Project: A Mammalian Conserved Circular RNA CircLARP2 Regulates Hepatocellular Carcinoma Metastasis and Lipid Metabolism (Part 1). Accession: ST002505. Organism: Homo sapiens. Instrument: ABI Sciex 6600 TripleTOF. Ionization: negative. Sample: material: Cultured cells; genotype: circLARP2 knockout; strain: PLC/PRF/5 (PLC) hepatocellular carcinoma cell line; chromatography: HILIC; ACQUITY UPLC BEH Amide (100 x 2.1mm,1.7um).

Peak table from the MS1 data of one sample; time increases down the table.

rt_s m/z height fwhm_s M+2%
654 842.5896 7.4e5 6 -
654 877.5832 4.2e5 10 -
655 1463.0914 7.0e5 9 -
655 1506.0677 3.4e5 5 -
655 1405.0500 2.9e5 4 -
656 760.5819 2.7e5 8 -
656 1482.0617 2.2e5 6 -
657 1552.1371 1.3e6 7 67
657 800.5843 7.9e5 6 -
657 1540.1408 7.5e5 8 59
657 1530.1432 6.7e5 11 -
657 303.2338 3.5e5 4 -
658 1560.1076 6.0e5 5 -
658 1587.1537 3.7e5 6 -
658 1527.1238 3.5e5 7 -
658 1532.0758 3.2e5 5 -
658 896.4996 2.9e5 7 -
659 766.1419 7.5e5 6 -
659 766.9192 5.7e5 8 -
659 743.1654 3.9e5 9 -
659 1469.0886 3.6e5 10 -
659 1480.8971 2.9e5 6 -
659 841.5791 2.1e5 13 -
659 1493.0839 1.7e5 5 -
660 906.6281 7.1e5 8 -
660 743.9092 4.2e5 7 -
660 872.4995 3.6e5 12 -
661 1516.1368 8.6e5 13 -
661 281.2494 6.2e5 16 -
661 1555.1509 5.2e5 9 -
661 367.3593 4.4e5 5 -
661 1481.1378 3.2e5 5 -
661 1353.8304 3.0e5 6 -
661 1327.8140 2.6e5 7 -
661 762.9547 2.5e5 5 -
661 762.1719 2.0e5 5 -
663 1506.1538 8.9e5 6 -
663 1475.5035 3.1e5 5 -
663 1626.9542 2.4e5 7 -
663 1486.5286 2.3e5 4 -
664 1488.1391 1.1e6 16 -
664 880.6092 9.1e5 7 -
664 1536.1642 6.0e5 5 -
664 780.5935 4.0e5 7 -
664 798.5959 1.8e5 5 -
665 873.6736 7.9e5 7 -
665 1600.1930 7.3e5 6 67
665 827.6036 3.9e5 14 -
666 796.5888 1.1e6 10 -
666 1583.1869 3.5e5 8 -
666 918.5418 2.5e5 5 -
667 704.5267 9.3e5 9 -
667 1558.1843 9.3e5 7 -
667 886.5823 6.9e5 7 -
667 1379.8455 5.5e5 6 -
667 1253.7595 4.5e5 6 -
667 789.1788 2.7e5 6 -
667 929.6170 2.7e5 7 -
667 1630.2048 2.7e5 7 -
667 847.6592 2.4e5 8 -
667 1626.2030 2.0e5 7 -
668 802.6012 1.2e6 8 -
668 1588.1948 8.0e5 8 -
668 1592.1967 3.9e5 6 -
668 1610.2141 2.8e5 9 -
669 883.6301 1.2e6 17 -
669 1548.1486 8.8e5 8 -
669 1619.2065 2.2e5 4 -
669 1608.1991 1.9e5 4 -
670 1235.8035 1.1e6 7 -
670 1560.1992 1.1e6 13 -
670 892.6465 1.0e6 9 -
670 1544.1480 7.0e5 7 57
670 1539.1840 6.4e5 7 -
670 1550.0942 6.4e5 4 63
670 1484.1667 6.3e5 5 -
670 882.5862 2.5e5 13 -
670 904.5064 2.5e5 5 -
670 1614.2090 2.4e5 7 -
670 217.8186 2.3e5 21 -
670 842.5358 1.2e6 8 -
670 1590.2135 9.0e5 14 -
670 1574.1608 7.0e5 6 -
670 1463.1252 3.6e5 11 -
670 852.6149 3.3e5 17 -
670 1525.1587 3.1e5 15 -
670 1578.1830 2.9e5 8 -
670 1444.1143 2.5e5 6 -
671 1489.1445 7.9e5 15 -
671 832.5681 5.2e5 8 -
672 1561.2042 1.0e6 10 -
672 841.6521 8.4e5 7 -
672 1191.7803 3.2e5 6 -
672 255.2334 1.2e5 8 -
673 1591.2150 8.9e5 12 -
673 912.5990 3.3e5 9 -
673 1577.1900 2.9e5 20 -
674 793.5221 3.3e5 6 -
674 1165.7633 2.7e5 5 -
674 271.2108 2.6e5 8 -
675 1497.1482 7.7e5 12 -
675 596.4748 7.5e5 7 -
675 921.5601 2.4e5 11 -
676 790.1927 1.1e6 9 -
676 791.0282 7.3e5 10 -
676 915.6002 6.7e5 7 -
676 1604.1903 6.1e5 9 63
676 790.9843 5.9e5 8 -
676 1050.6802 5.3e5 6 -
676 829.6191 4.5e5 16 -
676 466.3319 2.0e5 5 -
677 1476.1443 2.2e5 7 -
678 1523.1656 1.2e6 8 -
678 920.5582 5.9e5 11 -
678 1586.2141 5.0e5 8 -
678 929.6171 4.1e5 5 -
678 746.5166 1.7e5 22 -
678 1556.1344 1.2e5 6 -
679 1150.7504 1.1e6 7 26
679 550.5228 3.7e5 6 -
679 1612.2298 2.9e5 8 -
679 233.1551 1.1e5 13 -
680 828.6167 7.5e5 19 -
680 844.5521 4.1e5 6 -
680 1630.2029 3.8e5 8 -
680 1024.6651 2.8e5 7 -
680 926.5767 2.5e5 9 -
680 816.1913 2.3e5 9 -
680 1603.2043 1.9e5 9 -
680 817.0604 1.8e5 7 -
680 877.6206 1.6e5 5 -
680 1574.1950 1.4e5 5 -
681 884.5998 1.1e6 8 -
681 1124.7362 9.2e5 6 22
681 903.5996 5.9e5 8 -
681 1548.1806 4.7e5 8 -
681 1217.7922 3.6e5 8 40
681 622.4904 3.1e5 9 -
681 578.5176 2.4e5 7 -
681 1552.1867 2.2e5 12 -
681 908.5999 2.2e5 6 -
681 811.5320 2.0e5 7 -
681 1171.7871 1.9e5 8 -
681 946.5751 1.6e5 5 -
682 762.5446 8.6e5 5 -
682 704.5262 6.8e5 7 -
682 716.5628 4.5e5 9 -
682 854.6320 2.4e5 9 -
682 952.5876 2.0e5 5 -
682 539.5257 1.5e5 5 -
683 891.5994 1.3e6 9 18
683 1466.9141 9.0e5 7 41
683 1420.1143 3.0e5 7 -
683 860.5455 2.8e5 5 -
683 1444.0871 2.4e5 11 -
683 743.5102 2.2e5 4 -
684 932.6421 6.7e5 7 -
684 826.6003 6.5e5 7 -
684 828.5765 4.6e5 14 -
684 959.5296 2.6e5 9 -
684 1191.7790 1.7e5 5 -
684 891.6839 1.6e5 5 -
684 853.6195 1.5e5 5 -
684 249.9784 1.5e5 8 -
685 906.6272 6.5e5 7 -
685 836.5453 4.9e5 8 22
685 231.9321 3.5e5 17 -
685 1494.0953 2.9e5 5 -
685 255.2335 1.8e5 10 -
686 1446.1330 1.3e6 9 50
686 1473.1532 7.0e5 12 24
686 1440.8991 5.1e5 7 45
686 1376.0535 4.3e5 6 39
686 836.5066 3.3e5 13 -
686 924.5977 2.3e5 5 -
687 1176.7675 1.3e6 7 27
687 1470.0974 6.6e5 9 -
687 796.5855 4.5e5 12 -
687 798.5317 4.3e5 8 -
687 801.5756 3.0e5 9 -
687 784.4936 2.1e5 8 -
688 1424.0518 7.4e5 9 48
688 1512.1416 4.5e5 10 -
688 884.6373 3.2e5 6 -
689 1432.0806 1.1e6 7 -
689 830.4907 1.1e6 9 -
689 1472.1517 9.3e5 11 -
689 281.2495 7.7e5 10 -
689 890.6334 7.7e5 7 -
689 1458.0987 6.5e5 7 70
689 436.2845 3.4e5 7 -
689 852.6145 2.3e5 12 -
689 890.5903 1.6e5 7 -
690 700.8814 1.1e6 7 -
690 739.5501 9.3e5 18 -
690 700.2020 8.2e5 9 -
690 1502.0971 7.1e5 6 -
690 770.5254 5.4e5 12 -
690 1499.1636 2.9e5 8 -
690 1474.0633 2.6e5 4 -
